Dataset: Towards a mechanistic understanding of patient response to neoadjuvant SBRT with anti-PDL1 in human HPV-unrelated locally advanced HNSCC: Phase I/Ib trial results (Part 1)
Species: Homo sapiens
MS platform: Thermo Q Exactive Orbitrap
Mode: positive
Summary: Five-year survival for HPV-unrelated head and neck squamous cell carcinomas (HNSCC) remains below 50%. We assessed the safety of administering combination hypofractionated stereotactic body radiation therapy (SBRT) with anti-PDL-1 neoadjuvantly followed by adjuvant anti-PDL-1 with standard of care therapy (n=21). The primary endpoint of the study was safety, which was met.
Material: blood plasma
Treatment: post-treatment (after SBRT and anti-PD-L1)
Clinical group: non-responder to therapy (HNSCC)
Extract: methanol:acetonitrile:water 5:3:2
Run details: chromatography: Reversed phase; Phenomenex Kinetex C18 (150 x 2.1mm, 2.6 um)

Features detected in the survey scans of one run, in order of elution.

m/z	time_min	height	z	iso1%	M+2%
290.308	4.38	1.2e5	-	-	-
388.019	4.38	3.0e4	-	-	-
345.017	4.38	2.9e4	-	-	-
295.926	4.39	1.1e5	-	-	-
153.033	4.39	4.1e4	-	-	-
292.960	4.39	6.1e4	-	-	-
952.169	4.39	4.1e4	-	-	-
253.216	4.39	3.2e4	-	-	-
303.023	4.39	3.2e4	-	-	-
196.126	4.39	3.1e4	-	-	-
173.117	4.39	3.0e4	-	-	-
235.133	4.39	3.0e4	-	-	-
539.146	4.39	2.9e4	-	-	-
168.102	4.40	4.0e4	-	-	-
196.097	4.40	3.9e4	-	-	-
137.071	4.40	3.8e4	-	-	-
108.056	4.40	3.0e4	-	-	-
106.050	4.40	2.3e4	-	-	-
85.048	4.41	2.9e4	-	-	-
290.300	4.41	5.2e4	-	-	-
200.128	4.41	3.9e4	-	-	-
94.066	4.41	3.5e4	-	-	-
158.117	4.41	3.5e4	-	-	-
521.136	4.41	3.3e4	-	-	-
151.087	4.41	3.3e4	-	-	-
112.067	4.41	2.7e4	-	-	-
295.934	4.42	8.2e4	-	-	-
110.522	4.42	7.2e4	-	-	-
607.170	4.42	5.1e4	-	-	-
127.075	4.42	5.1e4	-	-	-
109.076	4.42	4.4e4	-	-	-
268.978	4.42	3.8e4	-	-	-
538.146	4.42	3.8e4	-	-	-
370.999	4.42	3.6e4	-	-	-
170.117	4.42	3.4e4	-	-	-
80.025	4.42	3.0e4	-	-	-
368.996	4.42	2.9e4	-	-	-
214.122	4.42	2.5e4	-	-	-
224.067	4.42	3.5e4	-	-	-
164.070	4.42	2.9e4	-	-	-
281.247	4.42	2.9e4	-	-	-
150.027	4.42	2.8e4	-	-	-
200.092	4.42	2.4e4	-	-	-
167.081	4.43	4.1e4	-	-	-
357.066	4.43	3.4e4	-	-	-
132.004	4.43	3.0e4	-	-	-
99.081	4.44	3.0e4	-	-	-
462.146	4.44	2.9e4	-	-	-
157.988	4.44	2.5e4	-	-	-
100.113	4.44	8.5e4	-	-	-
235.133	4.44	4.0e4	-	-	-
129.074	4.44	3.6e4	-	-	-
196.154	4.44	3.5e4	-	-	-
123.049	4.44	3.2e4	-	-	-
130.123	4.44	3.0e4	-	-	-
120.066	4.44	3.0e4	-	-	-
586.191	4.44	2.6e4	-	-	-
140.070	4.45	5.6e4	-	-	-
147.076	4.45	3.1e4	-	-	-
174.128	4.45	2.8e4	-	-	-
185.023	4.46	4.6e4	-	-	-
166.098	4.46	2.4e4	-	-	-
350.014	4.46	6.5e4	-	-	-
447.099	4.46	4.2e4	-	-	-
69.071	4.46	2.9e4	-	-	-
71.050	4.47	3.4e4	-	-	-
109.029	4.47	3.3e4	-	-	-
130.077	4.47	3.1e4	-	-	-
435.170	4.47	3.0e4	-	-	-
217.105	4.47	2.5e4	-	-	-
99.014	4.47	2.4e4	-	-	-
203.102	4.48	4.4e4	-	-	-
138.091	4.48	3.4e4	-	-	-
218.138	4.48	3.3e4	-	-	-
127.075	4.48	4.2e4	-	-	-
185.117	4.48	3.2e4	-	-	-
643.103	4.48	3.1e4	-	-	-
100.033	4.49	3.7e4	-	-	-
150.091	4.49	3.3e4	-	-	-
194.118	4.49	3.3e4	-	-	-
359.007	4.49	2.4e4	-	-	-
169.061	4.49	2.3e4	-	-	-
203.066	4.49	2.2e4	-	-	-
150.077	4.50	3.3e4	-	-	-
109.076	4.50	4.4e4	-	-	-
292.964	4.50	4.0e4	-	-	-
97.515	4.50	3.5e4	-	-	-
116.002	4.50	2.5e4	-	-	-
186.112	4.50	2.1e4	-	-	-
205.118	4.51	2.5e4	-	-	-
331.284	4.51	4.7e4	-	-	-
83.038	4.51	3.9e4	-	-	-
181.988	4.51	3.3e4	-	-	-
521.117	4.52	2.4e4	-	-	-
355.012	4.53	8.2e4	-	-	-
357.066	4.53	3.5e4	-	-	-
158.117	4.53	2.9e4	-	-	-
281.247	4.53	2.8e4	-	-	-
133.101	4.53	2.8e4	-	-	-
169.097	4.53	2.3e4	-	-	-
130.123	4.53	2.3e4	-	-	-
99.092	4.53	3.8e4	-	-	-
287.149	4.53	3.2e4	-	-	-
103.087	4.54	2.8e4	-	-	-
353.027	4.54	2.6e4	-	-	-
214.122	4.54	2.6e4	-	-	-
221.153	4.54	2.5e4	-	-	-
137.071	4.54	2.4e4	-	-	-
290.305	4.54	8.2e4	-	-	-
295.930	4.54	8.0e4	-	-	-
153.055	4.55	2.6e4	-	-	-
99.014	4.57	4.0e4	-	-	-
538.144	4.57	3.7e4	-	-	-
352.016	4.57	3.6e4	-	-	-
207.033	4.57	3.6e4	-	-	-
360.150	4.57	3.4e4	-	-	-
233.138	4.57	3.3e4	-	-	-
218.138	4.57	3.2e4	-	-	-
107.086	4.57	3.0e4	-	-	-
148.097	4.57	3.0e4	-	-	-
185.983	4.57	2.8e4	-	-	-
538.163	4.57	2.7e4	-	-	-
125.023	4.57	2.7e4	-	-	-
125.043	4.57	2.5e4	-	-	-
369.351	4.57	2.4e4	-	-	-
607.170	4.58	3.3e4	-	-	-
133.069	4.58	2.9e4	-	-	-
221.117	4.58	2.1e4	-	-	-
357.008	4.59	4.6e4	-	-	-
435.170	4.59	2.8e4	-	-	-
359.006	4.59	2.8e4	-	-	-
353.026	4.59	2.7e4	-	-	-
202.107	4.60	3.4e4	-	-	-
200.092	4.60	3.2e4	-	-	-
100.012	4.60	3.1e4	-	-	-
521.117	4.60	2.6e4	-	-	-
80.025	4.60	2.4e4	-	-	-
69.071	4.60	3.1e4	-	-	-
100.510	4.60	2.7e4	-	-	-
140.070	4.61	5.6e4	-	-	-
253.216	4.61	2.9e4	-	-	-
172.169	4.61	2.0e4	-	-	-
612.162	4.61	2.7e4	-	-	-
393.001	4.61	2.3e4	-	-	-
144.138	4.62	3.1e4	-	-	-
120.066	4.62	2.5e4	-	-	-
107.071	4.62	2.1e4	-	-	-
685.202	4.63	2.4e4	-	-	-
181.026	4.63	2.0e4	-	-	-
127.075	4.63	5.8e4	-	-	-
198.992	4.63	3.7e4	-	-	-
237.221	4.63	2.7e4	-	-	-
91.543	4.64	3.0e4	-	-	-
133.101	4.64	3.0e4	-	-	-
180.087	4.64	2.5e4	-	-	-
181.988	4.64	2.4e4	-	-	-
290.308	4.64	9.7e4	-	-	-
295.927	4.64	9.5e4	-	-	-
194.081	4.64	3.8e4	-	-	-
99.092	4.64	3.5e4	-	-	-
292.962	4.64	3.2e4	-	-	-
159.065	4.64	2.9e4	-	-	-
188.092	4.64	2.8e4	-	-	-
132.004	4.64	2.7e4	-	-	-
75.101	4.64	2.6e4	-	-	-
130.123	4.65	3.3e4	-	-	-
241.104	4.65	2.2e4	-	-	-
112.067	4.66	3.2e4	-	-	-
137.071	4.66	2.9e4	-	-	-
196.097	4.66	2.9e4	-	-	-
129.091	4.66	2.5e4	-	-	-
130.077	4.66	5.1e4	-	-	-
168.102	4.66	4.8e4	-	-	-
196.126	4.66	3.6e4	-	-	-
333.050	4.66	3.5e4	-	-	-
373.016	4.66	3.5e4	-	-	-
174.034	4.66	3.4e4	-	-	-
147.065	4.66	3.3e4	-	-	-
175.533	4.66	3.2e4	-	-	-
353.036	4.66	3.0e4	-	-	-
521.117	4.66	3.0e4	-	-	-
429.088	4.66	2.9e4	-	-	-
124.059	4.66	2.8e4	-	-	-
185.983	4.66	2.7e4	-	-	-
368.998	4.66	2.4e4	-	-	-
133.050	4.67	2.9e4	-	-	-
201.076	4.68	2.8e4	-	-	-
179.107	4.69	2.1e4	-	-	-
97.065	4.70	3.3e4	-	-	-
658.223	4.70	3.6e4	-	-	-
150.027	4.70	3.5e4	-	-	-
382.990	4.70	3.2e4	-	-	-
117.960	4.70	2.8e4	-	-	-
127.075	4.71	6.2e4	-	-	-
73.029	4.72	3.7e4	-	-	-
85.048	4.72	3.6e4	-	-	-
81.034	4.72	2.9e4	-	-	-
352.016	4.72	2.5e4	-	-	-
293.007	4.73	3.3e4	-	-	-
435.169	4.73	3.0e4	-	-	-
